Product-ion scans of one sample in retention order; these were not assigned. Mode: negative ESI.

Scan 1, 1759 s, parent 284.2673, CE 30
m/z | norm. int.
----- | -----
59.0139 | 97
78.9598 | 109
82.0244 | 101
222.7604 | 95
284.2676 | 999

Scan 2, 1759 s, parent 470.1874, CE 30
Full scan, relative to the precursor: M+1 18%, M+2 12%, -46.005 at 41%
m/z | norm. int.
----- | -----
55.2202 | 182
60.2349 | 195
61.9882 | 999
67.2436 | 213
102.8596 | 215
153.4995 | 197
173.6213 | 184
303.3861 | 240

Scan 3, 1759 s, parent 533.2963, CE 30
m/z | norm. int.
----- | -----
61.9885 | 999
63.0216 | 527
100.9345 | 590
139.9500 | 524
166.9819 | 511
205.1712 | 567

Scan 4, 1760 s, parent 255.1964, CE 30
m/z | norm. int.
----- | -----
58.0861 | 110
255.1965 | 999

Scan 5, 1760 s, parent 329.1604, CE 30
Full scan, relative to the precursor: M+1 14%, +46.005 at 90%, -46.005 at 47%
m/z | norm. int.
----- | -----
59.0139 | 999
87.0090 | 364
171.9693 | 274
329.1627 | 587

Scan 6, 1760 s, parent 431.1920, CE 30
m/z | norm. int.
----- | -----
52.9989 | 360
59.0139 | 999
87.0088 | 399
107.1447 | 316
142.9926 | 334
212.9865 | 325

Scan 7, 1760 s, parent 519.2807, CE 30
m/z | norm. int.
----- | -----
59.0138 | 525
61.9885 | 999
65.8967 | 462
167.8217 | 433
368.6521 | 436

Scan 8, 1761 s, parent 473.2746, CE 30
m/z | norm. int.
----- | -----
53.9506 | 261
58.9835 | 264
59.0139 | 696
87.0088 | 304
144.1035 | 261
261.7643 | 282
459.4304 | 289
473.2815 | 999

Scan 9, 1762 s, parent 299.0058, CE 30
m/z | norm. int.
----- | -----
59.0139 | 166
70.8786 | 78
87.0084 | 142
217.0027 | 999

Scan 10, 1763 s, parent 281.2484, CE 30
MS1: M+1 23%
m/z | norm. int.
----- | -----
281.1409 | 5
281.1827 | 9
281.2484 | 999
281.3118 | 6
281.3300 | 7

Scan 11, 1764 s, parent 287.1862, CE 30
m/z | norm. int.
----- | -----
56.4151 | 121
59.0138 | 999
68.3959 | 132
69.0061 | 103
71.2188 | 133
102.3159 | 115
208.7454 | 129

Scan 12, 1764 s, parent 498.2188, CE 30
m/z | norm. int.
----- | -----
61.9882 | 999
63.9323 | 200
157.1733 | 194
425.4117 | 225

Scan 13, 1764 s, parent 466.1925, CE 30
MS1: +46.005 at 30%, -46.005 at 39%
m/z | norm. int.
----- | -----
56.3629 | 225
61.9884 | 999
63.9562 | 246
73.2136 | 223
79.1660 | 215
368.2255 | 221

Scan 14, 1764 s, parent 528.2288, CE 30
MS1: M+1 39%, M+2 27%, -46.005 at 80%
m/z | norm. int.
----- | -----
61.3541 | 263
61.9883 | 999
95.9628 | 381
150.9992 | 330

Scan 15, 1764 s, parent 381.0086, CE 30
m/z | norm. int.
----- | -----
57.0564 | 145
61.9884 | 327
113.8939 | 130
217.0031 | 999
366.2406 | 159

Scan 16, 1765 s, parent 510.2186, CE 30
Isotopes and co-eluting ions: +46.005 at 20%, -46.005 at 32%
m/z | norm. int.
----- | -----
61.9883 | 999
74.4396 | 206
75.2432 | 190
90.0589 | 261
92.5325 | 227
123.1478 | 239

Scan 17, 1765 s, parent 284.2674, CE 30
m/z | norm. int.
----- | -----
87.0090 | 81
186.2359 | 79
246.7916 | 100
284.2674 | 999

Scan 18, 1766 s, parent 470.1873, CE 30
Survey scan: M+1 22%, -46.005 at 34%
m/z | norm. int.
----- | -----
61.5085 | 271
61.9883 | 999
84.2078 | 286
86.6532 | 278
101.7416 | 266
229.8892 | 292

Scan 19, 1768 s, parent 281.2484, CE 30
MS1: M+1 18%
m/z | norm. int.
----- | -----
281.1410 | 6
281.1833 | 8
281.2485 | 999
281.3305 | 8

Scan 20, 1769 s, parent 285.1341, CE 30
m/z | norm. int.
----- | -----
59.0138 | 999

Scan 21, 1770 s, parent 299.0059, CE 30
m/z | norm. int.
----- | -----
59.0138 | 192
160.7953 | 78
217.0024 | 999

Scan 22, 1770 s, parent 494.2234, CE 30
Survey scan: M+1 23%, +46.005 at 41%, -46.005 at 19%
m/z | norm. int.
----- | -----
59.4712 | 197
61.9884 | 999
64.3479 | 244
88.5101 | 230

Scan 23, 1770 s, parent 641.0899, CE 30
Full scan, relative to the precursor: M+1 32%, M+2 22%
m/z | norm. int.
----- | -----
94.9971 | 999
100.9342 | 789
173.0253 | 934
203.1068 | 788
301.1941 | 658

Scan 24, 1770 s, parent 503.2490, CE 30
m/z | norm. int.
----- | -----
59.0140 | 999
64.2046 | 567
89.2571 | 667
385.4808 | 624
395.8792 | 555
446.3957 | 565

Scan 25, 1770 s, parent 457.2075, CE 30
m/z | norm. int.
----- | -----
59.0139 | 999
217.0027 | 428
217.0722 | 289
401.4582 | 365

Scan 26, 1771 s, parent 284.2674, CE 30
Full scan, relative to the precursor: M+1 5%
m/z | norm. int.
----- | -----
59.0139 | 185
61.4989 | 142
67.5435 | 106
76.6650 | 112
78.2270 | 125
85.7369 | 100
117.3636 | 105
284.2673 | 999

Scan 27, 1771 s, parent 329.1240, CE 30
m/z | norm. int.
----- | -----
59.0139 | 999
59.9646 | 234
87.0088 | 302
130.9607 | 293

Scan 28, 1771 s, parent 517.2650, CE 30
m/z | norm. int.
----- | -----
59.0137 | 999
71.9444 | 642
158.9749 | 811
244.7303 | 683
255.0656 | 643
406.3233 | 669

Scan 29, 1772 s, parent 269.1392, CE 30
m/z | norm. int.
----- | -----
191.2294 | 999

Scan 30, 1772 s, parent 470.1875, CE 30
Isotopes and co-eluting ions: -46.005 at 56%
m/z | norm. int.
----- | -----
61.9881 | 999
127.3752 | 210

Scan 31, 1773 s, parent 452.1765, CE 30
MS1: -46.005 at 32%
m/z | norm. int.
----- | -----
61.9881 | 999
138.3853 | 152
177.9351 | 167
180.4059 | 165
216.4050 | 155
237.5988 | 160
246.3975 | 166

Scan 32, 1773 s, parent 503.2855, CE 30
m/z | norm. int.
----- | -----
59.0138 | 999
61.9886 | 649
78.9087 | 532
84.9183 | 713
395.4427 | 597

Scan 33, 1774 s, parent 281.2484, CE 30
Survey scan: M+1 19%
m/z | norm. int.
----- | -----
281.1408 | 5
281.1825 | 9
281.2484 | 999
281.3116 | 6
281.3301 | 7

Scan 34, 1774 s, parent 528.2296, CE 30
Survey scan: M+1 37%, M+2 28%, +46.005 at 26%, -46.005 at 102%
m/z | norm. int.
----- | -----
61.9883 | 999
67.5001 | 290
97.2981 | 309
119.1081 | 238
188.5797 | 252
247.5159 | 261

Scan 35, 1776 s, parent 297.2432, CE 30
m/z | norm. int.
----- | -----
121.0297 | 77
297.2427 | 999

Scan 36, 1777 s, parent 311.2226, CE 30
m/z | norm. int.
----- | -----
204.2116 | 427
223.2113 | 463
311.2203 | 999

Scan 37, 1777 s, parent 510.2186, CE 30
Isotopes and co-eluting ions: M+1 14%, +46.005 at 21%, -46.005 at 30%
m/z | norm. int.
----- | -----
56.1092 | 260
56.3724 | 249
59.2411 | 241
61.9883 | 999

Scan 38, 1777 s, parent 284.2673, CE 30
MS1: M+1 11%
m/z | norm. int.
----- | -----
137.1724 | 92
151.0902 | 85
159.8443 | 93
280.8950 | 107
284.2676 | 999

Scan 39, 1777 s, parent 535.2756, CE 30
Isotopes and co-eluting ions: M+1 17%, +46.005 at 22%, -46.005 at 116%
m/z | norm. int.
----- | -----
61.9881 | 793
92.6492 | 700
100.9332 | 999
107.3498 | 607
135.5780 | 705
180.2723 | 699
199.6350 | 668
208.3556 | 666
257.6780 | 692
349.9513 | 715

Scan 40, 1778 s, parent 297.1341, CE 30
m/z | norm. int.
----- | -----
121.0297 | 999

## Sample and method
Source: Caenorhabditis elegans
Mass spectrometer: Thermo Orbitrap ID-X Tribrid
Study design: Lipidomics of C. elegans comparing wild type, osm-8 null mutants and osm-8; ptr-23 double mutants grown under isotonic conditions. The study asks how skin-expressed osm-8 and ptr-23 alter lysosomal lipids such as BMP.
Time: day 1 adult
Method: negative mode lipidomics, C18
Genotype: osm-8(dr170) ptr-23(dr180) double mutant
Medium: NGM plates with OP50, 51 mM NaCl
Material: whole worms (day 1 adults)
Dataset: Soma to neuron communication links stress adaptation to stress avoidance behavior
